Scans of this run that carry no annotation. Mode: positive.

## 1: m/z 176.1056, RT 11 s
#m/z,norm. int.
82.0532,71.6
83.0618,11.4
86.0251,6.8
87.0452,8.8
88.0230,28.8
94.0534,14.6
95.0502,8.8
95.0619,32.6
107.0864,7.3
108.0694,10.9
116.0717,7.6
121.1022,8.6
134.0715,43.5
134.1191,5.1
135.0334,6.6
135.0793,75.7
149.0972,5.0
150.0551,94.6
159.1178,5.6
161.0841,5.0
176.1058,100.0

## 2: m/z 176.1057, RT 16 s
#m/z,norm. int.
76.8864,3.1
82.0540,48.1
86.0249,3.6
88.0230,17.4
93.0462,6.2
94.0540,18.7
95.0619,19.4
102.9552,2.9
107.0867,3.2
108.0686,21.0
116.0718,3.8
122.0614,4.7
134.0714,58.0
135.0793,100.0
136.0646,6.3
136.0842,6.1
149.0972,3.2
150.0550,35.1
161.0838,10.0
176.1057,60.4

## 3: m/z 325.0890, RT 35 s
#m/z,norm. int.
84.0818,3.5
85.0296,4.9
127.0406,11.8
160.1091,2.7
170.9160,4.7
170.9764,3.7
184.9556,2.8
188.9276,25.1
196.0184,2.8
207.9729,3.6
216.9812,3.2
282.9339,5.9
308.9141,3.4
325.0889,100.0

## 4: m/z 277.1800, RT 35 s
#m/z,norm. int.
86.0613,3.9
87.0446,51.8
116.9665,7.0
139.9835,3.4
149.0233,7.5
158.0832,4.7
158.9969,5.3
164.0364,4.4
172.0968,100.0
173.1002,11.9
177.0084,2.8
182.9786,2.9
186.9911,5.2
194.0306,5.2
205.0050,4.1
212.0405,5.7
230.9822,6.0
238.0205,6.8
248.9962,3.8
256.0295,6.3

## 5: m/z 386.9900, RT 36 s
#m/z,norm. int.
109.9023,2.3
127.0403,4.8
139.1397,3.1
145.0305,4.7
145.0513,4.7
155.0725,14.2
157.9914,2.9
158.9978,4.1
161.0144,5.4
163.0390,100.0
168.9832,3.4
183.0064,3.2
186.9914,39.8
205.0021,40.0
206.0065,2.9
230.9816,23.2
237.0308,3.8
248.9918,39.1
267.0046,3.8

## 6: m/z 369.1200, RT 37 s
#m/z,norm. int.
117.0349,3.3
133.0298,2.2
145.0303,38.6
163.0414,9.1
177.0545,100.0
178.0603,12.4
179.0361,9.7
283.0350,3.4

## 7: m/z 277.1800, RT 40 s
#m/z,norm. int.
86.0611,2.6
87.0446,51.0
149.0253,5.7
158.0835,4.0
158.9964,7.0
164.0367,4.7
172.0967,100.0
173.1004,10.5
177.0097,3.8
186.9940,4.5
205.0034,2.9
213.9243,2.4
230.9847,5.1

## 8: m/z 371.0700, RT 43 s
#m/z,norm. int.
145.0296,6.8
147.0458,31.5
163.0412,100.0
164.0362,25.4
177.0564,9.2
179.0352,8.7
271.8641,5.3

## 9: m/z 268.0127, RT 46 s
#m/z,norm. int.
113.9641,40.7
116.9679,15.8
130.9819,57.0
131.9757,22.5
155.0038,22.3
165.0567,4.9
173.0122,58.7
175.0305,15.1
182.9984,6.4
184.9556,4.9
186.9941,24.1
191.0253,5.8
196.9951,21.1
197.9866,5.9
201.0104,23.3
205.0052,19.7
207.9713,6.3
219.0178,49.2
224.9876,5.2
225.9831,15.4
226.0584,5.9
230.9855,4.9
237.0317,20.5
244.8890,14.9
244.9971,48.2
250.9694,7.8
263.0075,100.0
264.0139,7.3

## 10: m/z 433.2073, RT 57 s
#m/z,norm. int.
83.0506,7.7
111.0457,14.6
127.0765,4.3
129.0562,3.0
155.0703,100.0
156.0737,10.4
173.0834,22.0
217.1075,15.3
366.0833,2.5
389.1866,6.0
433.2067,39.5

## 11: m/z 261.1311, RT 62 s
#m/z,norm. int.
86.0614,13.8
86.0977,15.9
87.0452,15.4
88.0721,14.1
111.0452,17.7
137.0610,15.9
155.0702,100.0
173.0828,43.6

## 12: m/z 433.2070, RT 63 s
#m/z,norm. int.
83.0504,5.6
83.0868,2.3
111.0444,11.6
127.0765,4.1
129.0562,4.8
155.0702,100.0
156.0756,6.7
173.0834,23.2
217.1069,16.8
389.1885,7.0
433.2063,32.7

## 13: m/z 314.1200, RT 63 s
#m/z,norm. int.
81.0713,36.1
85.0291,53.2
90.9035,5.3
97.0296,13.8
102.0924,12.4
117.8571,5.0
127.0407,24.6
145.0508,6.9
149.0614,6.5
152.0705,100.0
153.0757,10.6
163.0426,5.8
194.0841,40.0
216.1257,9.8
218.0850,12.1
260.0935,8.3

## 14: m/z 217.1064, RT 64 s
#m/z,norm. int.
83.0504,16.1
84.9609,4.0
87.0455,13.8
95.0618,4.1
101.0611,12.5
111.0444,34.5
129.0566,17.4
135.0456,12.5
143.0034,18.2
145.0301,12.7
154.9436,5.7
155.0701,94.4
156.0752,6.2
157.0262,21.1
158.0822,9.6
161.0120,24.4
163.0388,94.9
172.9540,32.4
173.0809,41.3
185.0122,26.0
190.9544,10.9
190.9665,16.0
193.9486,4.1
194.9435,90.7
195.9449,11.3
203.0262,13.2
212.9563,11.5
217.1059,100.0

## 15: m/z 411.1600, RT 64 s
#m/z,norm. int.
79.6608,4.2
80.3665,4.1
95.1196,4.4
149.2984,4.4
411.1624,100.0

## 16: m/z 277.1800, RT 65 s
#m/z,norm. int.
87.0446,65.7
149.0236,10.8
158.0833,5.5
163.0401,2.4
172.0968,100.0
173.0837,2.0
173.1026,10.9
213.9259,2.2

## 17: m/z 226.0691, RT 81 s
#m/z,norm. int.
84.9610,2.3
85.0659,3.9
86.0610,4.6
90.9771,22.6
98.9769,2.6
113.9653,3.8
119.0868,2.8
131.0869,3.6
149.0971,3.3
158.0813,100.0
158.9660,2.7
159.0862,5.1
163.0281,3.0
163.0406,8.7
163.9422,10.6
164.0356,5.6
178.0521,2.9
180.0681,11.4
181.9528,5.3
184.9724,2.7
193.0403,3.5
194.0461,3.6
203.9405,4.3
208.0639,21.2
208.9464,2.8
209.1207,2.8
226.0714,2.9

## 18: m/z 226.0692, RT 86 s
#m/z,norm. int.
85.0661,4.7
86.0614,8.3
90.9771,27.4
98.9765,3.8
131.0869,3.1
143.0032,3.4
145.1032,2.6
146.9626,2.9
149.0977,3.7
158.0811,100.0
158.9656,2.6
159.0868,8.9
160.0987,2.7
163.0398,5.0
163.9418,8.8
164.0364,10.1
165.0433,3.1
167.0726,3.1
170.0828,3.3
177.0557,2.6
178.0521,8.2
180.0674,13.8
181.9526,4.6
184.9714,3.2
191.1085,4.5
203.9406,4.8
208.0601,24.0
209.1190,3.2

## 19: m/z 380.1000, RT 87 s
#m/z,norm. int.
87.9879,6.2
101.0211,5.3
107.8625,5.6
218.0446,11.8
236.8744,7.5
380.0947,100.0

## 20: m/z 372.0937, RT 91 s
#m/z,norm. int.
81.0349,2.4
109.0298,4.1
119.0507,2.6
127.0401,3.5
136.0410,22.7
147.0461,30.0
148.0488,2.8
153.0307,2.5
163.0410,16.6
164.0365,100.0
165.0393,10.4
167.1082,2.3
177.0568,4.2
182.0451,20.8
296.2592,2.9
333.2950,2.4
347.1245,2.5
352.8271,3.2

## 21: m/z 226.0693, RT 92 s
#m/z,norm. int.
85.0662,8.5
86.0614,3.3
90.9771,22.6
98.9767,3.3
121.1025,4.1
128.9521,3.0
131.0867,3.8
137.0488,3.1
149.0981,8.2
158.0835,100.0
158.9988,8.5
159.0866,10.2
163.0405,3.0
163.1133,2.8
163.9423,8.2
164.0368,18.8
167.0717,3.6
177.0090,3.0
178.0525,11.2
180.0684,17.9
181.9529,3.9
184.9713,3.2
191.1093,9.2
193.0406,8.0
203.9405,2.8
208.0608,35.9
209.0656,3.0
209.1208,8.7

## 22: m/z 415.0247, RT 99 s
#m/z,norm. int.
103.0144,6.9
119.0097,31.8
127.0398,5.1
132.9874,100.0
155.0096,6.4
156.0113,4.6
163.0412,23.7
202.1086,6.4
216.1253,5.5
225.0159,17.2
234.9863,29.7
263.8062,5.0
342.4259,5.7
377.3221,5.2
391.0712,5.1
410.3923,5.4
415.0295,6.7

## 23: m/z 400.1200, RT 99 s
#m/z,norm. int.
81.0712,4.8
85.0297,21.2
97.0295,10.1
109.0293,5.3
127.0406,23.9
145.0302,25.5
147.0454,8.1
150.1747,5.0
152.0722,19.7
163.0410,32.1
177.0547,100.0
189.0419,5.2
194.0447,64.3
194.0830,9.2
212.0579,6.7
222.0779,7.1
257.8571,4.9
260.0938,7.3
357.1588,5.5

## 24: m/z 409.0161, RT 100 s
#m/z,norm. int.
96.8583,12.5
145.0295,18.6
163.0389,100.0
203.0552,17.3
237.0095,21.5
248.0554,41.6
353.9208,10.9
400.7296,11.3

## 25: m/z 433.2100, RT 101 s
#m/z,norm. int.
83.0505,6.6
85.0660,2.0
101.0608,2.1
111.0457,14.4
127.0765,4.9
129.0559,5.2
135.0457,2.5
155.0702,100.0
156.0759,11.0
163.0389,35.7
164.0445,6.7
173.0808,18.7
185.0228,2.3
217.1106,14.3
231.0118,9.7
242.9790,2.3
261.1384,2.2
271.0632,2.7
389.1872,7.3
433.2062,34.4

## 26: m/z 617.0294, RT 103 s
#m/z,norm. int.
100.9921,5.5
117.0345,5.4
131.0029,18.8
132.9825,7.1
135.0453,6.3
149.0140,16.1
150.9935,34.5
158.9987,20.8
163.0388,100.0
164.0435,7.7
169.0039,6.4
177.0074,29.5
202.9878,5.4
208.9992,6.2
221.0005,21.3
237.0070,55.3
247.0159,5.6
255.0215,32.3
264.9906,31.3
273.0315,12.0
282.9973,24.7
295.0166,5.3
304.9865,4.8
322.9964,8.2
436.9927,7.4
454.9976,68.5
456.0089,15.4
584.0844,4.9

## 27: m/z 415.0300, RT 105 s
#m/z,norm. int.
81.0349,5.2
119.0097,32.1
123.1180,6.3
132.9873,100.0
145.0304,5.5
145.0503,5.6
152.0727,5.0
155.0093,5.9
163.0394,38.3
177.0568,6.8
216.1261,7.2
225.0159,10.8
234.9862,27.0
252.9962,8.7
260.0928,7.3
283.0226,9.1
415.0308,9.7

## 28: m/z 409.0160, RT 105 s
#m/z,norm. int.
113.8843,17.1
145.0297,26.0
163.0412,100.0
185.0436,17.7
203.0546,24.5
229.1219,20.5
248.0571,82.6
273.0306,18.7
289.8984,18.0

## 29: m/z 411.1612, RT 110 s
#m/z,norm. int.
87.0453,3.4
90.9782,8.4
145.0298,3.0
173.0196,2.3
177.0545,17.6
188.0943,3.4
203.0523,16.3
239.0332,21.9
248.0566,2.2
281.0448,8.7
411.1614,100.0

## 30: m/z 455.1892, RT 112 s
#m/z,norm. int.
87.0451,1.3
117.9224,0.8
158.0833,1.2
163.0412,3.3
172.0972,11.6
177.0559,2.2
228.8432,1.1
240.0839,7.7
255.0219,1.6
296.0052,0.8
455.1884,100.0

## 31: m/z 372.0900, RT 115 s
#m/z,norm. int.
105.0350,4.7
119.0508,6.7
145.0299,2.0
147.0441,100.0
148.0475,11.2
163.0411,9.2
166.0521,5.4
177.0550,10.1
194.0480,6.3
195.0679,5.3

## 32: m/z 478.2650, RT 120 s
#m/z,norm. int.
121.0661,8.4
145.0297,6.0
149.0596,29.2
153.0924,9.5
155.0714,4.8
177.0547,64.3
181.0862,28.6
209.0807,100.0
248.9883,16.2
265.9935,4.1
478.2658,4.8

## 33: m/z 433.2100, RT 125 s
#m/z,norm. int.
83.0507,12.5
85.0298,5.5
101.0610,2.8
111.0458,14.2
125.0608,2.6
127.0400,3.6
135.0449,3.5
145.0508,2.6
153.0562,2.7
155.0703,100.0
156.0759,9.5
167.0726,5.3
173.0811,18.6
177.0936,10.1
179.0731,7.9
191.1094,15.4
193.0860,13.0
208.0640,8.3
209.1171,8.6
217.1107,14.1
219.1051,20.0
237.1122,36.8
265.9877,10.9
271.0600,90.1
272.0681,16.6
284.0020,5.6
389.1872,7.0
433.2067,34.1

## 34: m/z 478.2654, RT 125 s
#m/z,norm. int.
88.8625,2.5
93.0345,6.1
102.9653,2.5
106.0423,4.2
121.0665,4.6
145.0303,10.6
149.0597,31.2
151.0778,2.9
153.0932,12.2
172.0986,6.2
177.0546,89.1
181.0860,25.8
209.0808,100.0
228.0264,2.5
248.9876,10.8
257.9548,2.6
258.8657,2.5
285.0098,5.8
349.7853,3.0

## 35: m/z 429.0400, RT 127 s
#m/z,norm. int.
86.0613,7.1
103.0139,5.6
119.0096,30.6
132.9874,100.0
136.8183,4.1
145.0300,19.3
162.9996,6.4
177.0572,32.2
216.1256,9.3
234.9827,45.0
239.0334,20.4
297.0375,8.8
314.0706,21.3
368.0827,6.7

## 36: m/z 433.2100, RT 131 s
#m/z,norm. int.
83.0506,7.4
87.0453,2.4
101.0613,2.1
111.0456,14.8
127.0768,6.2
129.0563,6.3
155.0703,100.0
156.0760,12.2
173.0809,24.1
174.0857,3.8
191.1086,2.2
202.1086,4.3
208.0638,6.6
209.1190,3.5
217.1070,13.7
261.1358,2.2
265.9911,6.5
271.0617,3.8
389.1874,7.2
433.2065,39.4

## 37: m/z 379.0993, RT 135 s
#m/z,norm. int.
91.0556,4.6
96.8795,2.7
97.1024,6.1
115.1132,5.0
143.0953,3.7
202.1100,4.8
258.9927,3.2
335.1100,34.7
336.1197,6.5
379.0995,100.0

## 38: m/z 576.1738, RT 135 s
#m/z,norm. int.
85.0297,7.9
86.0606,24.7
299.0554,20.3
300.0632,2.8
314.0659,100.0
315.0698,22.9
327.0552,12.8
328.0574,3.2
329.0651,23.6
345.0659,6.8
353.7158,2.3
368.0761,30.2
369.0877,3.6
394.0998,3.5
413.0946,2.5
419.0793,2.1
430.1123,18.9
431.1244,8.3

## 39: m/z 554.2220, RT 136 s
#m/z,norm. int.
85.0298,10.3
97.0297,2.9
119.0506,5.6
129.0714,2.1
131.0504,3.4
137.0253,6.3
137.0616,18.7
151.0766,3.6
157.0670,3.3
161.0612,3.7
163.0411,7.5
163.0778,6.7
174.0693,3.2
175.0753,12.3
179.0715,2.1
187.0780,8.5
189.0913,29.6
203.0729,3.7
205.0517,2.1
209.0834,3.3
215.0733,8.2
233.0601,5.4
233.0809,100.0
234.0842,16.8
251.0957,10.4
311.1342,2.5

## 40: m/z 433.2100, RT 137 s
#m/z,norm. int.
83.0505,6.8
85.0660,2.7
111.0444,12.3
127.0768,2.9
129.0556,4.7
131.0872,7.9
149.0977,2.6
155.0702,100.0
156.0758,8.3
173.0809,21.3
191.1097,5.5
196.0624,2.5
208.0604,27.7
209.0658,2.2
209.1174,12.7
217.1066,16.5
226.0721,3.0
227.1308,8.0
389.1804,11.0
433.2069,36.5

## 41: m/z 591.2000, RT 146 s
#m/z,norm. int.
84.0197,2.5
85.0295,2.4
113.0225,2.1
137.0606,2.2
161.0614,3.2
185.0439,3.1
201.0390,4.5
203.0544,4.4
215.0699,4.5
232.0708,23.9
233.0784,3.6
299.0580,4.0
303.0508,2.4
379.0857,2.3
402.4385,2.0
441.3948,2.2
457.3291,2.1
500.0347,2.7
552.7256,2.2
591.2045,100.0

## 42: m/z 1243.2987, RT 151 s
#m/z,norm. int.
331.1007,14.5
633.1424,100.0
634.1447,33.4
635.1622,2.0

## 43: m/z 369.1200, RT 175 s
#m/z,norm. int.
81.0346,2.6
85.0294,6.5
91.0555,3.2
99.0455,2.1
101.1202,2.6
119.0508,9.7
123.1178,3.7
127.0405,10.8
128.9474,2.0
133.8207,2.2
143.0956,4.4
145.0521,2.5
147.0461,11.8
161.0611,2.6
167.0726,9.4
175.0390,48.4
176.0450,3.5
177.0566,4.9
187.0764,3.1
202.1089,6.1
207.0651,100.0
208.0722,15.3
209.0845,2.4
266.0471,2.4
277.0902,2.5
306.2733,2.5

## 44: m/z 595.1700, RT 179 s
#m/z,norm. int.
85.0298,30.4
129.0558,5.6
137.0612,3.9
167.0722,4.4
181.0268,3.0
258.8417,3.1
287.0549,100.0
288.0626,17.9
299.0547,38.5
300.0610,7.6
311.0587,6.6
323.0596,6.4
325.0767,5.1
329.0699,10.8
331.0827,5.2
339.0908,6.4
341.0686,5.6
353.0688,5.7
367.0877,17.5
368.0934,3.6
395.0763,36.4
396.0830,5.4
409.9544,3.6
413.0863,47.1
414.0962,12.4
431.0965,34.8
432.1042,4.3
449.1164,7.0

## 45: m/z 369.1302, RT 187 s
#m/z,norm. int.
81.0713,7.5
84.0820,7.8
86.0612,5.1
105.0711,9.3
123.1181,14.3
127.0404,4.7
133.0660,8.9
137.0596,83.3
143.0953,5.9
147.0455,6.6
161.0620,54.5
163.0406,9.1
167.0716,7.2
175.0392,34.9
199.0782,22.5
202.1112,18.3
207.0652,91.1
208.0712,14.9
231.0839,19.2
232.0899,5.3
248.0867,4.9
259.0796,24.1
260.0862,19.5
263.1105,17.9
276.0804,5.8
291.1014,100.0
292.1050,30.8
323.1331,18.8

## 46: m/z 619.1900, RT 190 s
#m/z,norm. int.
75.8914,2.1
99.9091,2.8
105.0712,4.0
129.0563,11.6
133.0658,3.7
134.8878,3.0
161.0598,24.9
191.0729,3.2
193.0887,18.5
273.7978,2.9
287.0547,100.0
299.0600,17.5
313.0725,2.9
323.0600,4.2
325.0746,5.9
327.0578,2.7
329.0368,3.0
329.0722,12.1
353.0718,16.4
367.0850,4.1
379.0880,10.4
395.0817,5.2
396.0852,3.6
397.0990,13.5
413.0951,11.8
431.1072,3.4
433.1195,11.9
573.2037,4.2

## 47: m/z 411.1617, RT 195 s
#m/z,norm. int.
85.0301,5.0
87.0453,6.4
117.0923,19.1
123.1185,8.5
145.0507,4.8
155.1262,4.6
175.1343,9.8
202.1096,7.1
361.0810,6.3
393.1569,9.1
411.1630,100.0

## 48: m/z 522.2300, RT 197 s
#m/z,norm. int.
81.0711,2.1
121.0663,6.9
123.1179,2.4
131.0511,6.6
148.0538,9.6
149.0619,12.9
162.0319,2.2
163.0772,6.7
175.0404,3.7
177.0549,16.6
181.0881,3.7
191.0702,26.8
192.0772,3.1
207.0650,13.5
209.0804,12.1
224.1065,3.3
237.0756,100.0
238.0795,16.1
331.0858,3.1
332.0902,6.7

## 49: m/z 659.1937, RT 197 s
#m/z,norm. int.
151.0410,8.3
315.0550,5.8
316.0622,2.5
329.0714,8.8
331.0453,5.6
331.0808,100.0
332.0842,20.7
497.1434,19.7
498.1564,5.5

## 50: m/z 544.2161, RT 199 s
#m/z,norm. int.
137.0609,3.0
159.0430,2.2
181.0880,7.1
194.0840,2.1
195.1039,2.3
209.1075,6.4
215.0706,2.9
220.0995,2.9
221.1065,2.8
235.1238,14.4
254.1386,34.6
255.1452,3.1
266.1396,11.5
267.1470,2.2
284.1209,4.9
284.1492,100.0
285.1524,19.9
408.1855,3.0
438.1954,2.7
498.2104,20.4
499.2207,7.2
500.2313,2.3
544.2204,9.0

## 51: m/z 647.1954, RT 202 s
#m/z,norm. int.
105.0714,17.9
131.0504,5.7
133.0650,34.7
142.1678,3.7
161.0596,100.0
162.0648,9.2
191.0729,18.4
193.0859,55.5
392.0913,4.4
400.2534,5.3
400.3022,5.0
444.3298,4.3
601.1949,6.5

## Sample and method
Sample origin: Zea mays
MS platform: Q-Exactive
Method: Q-Exactive LC-MS/MS
Health: healthy
Data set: 3D-Maize I
Keywords: Maize, Metabolomics, LC-MS/MS
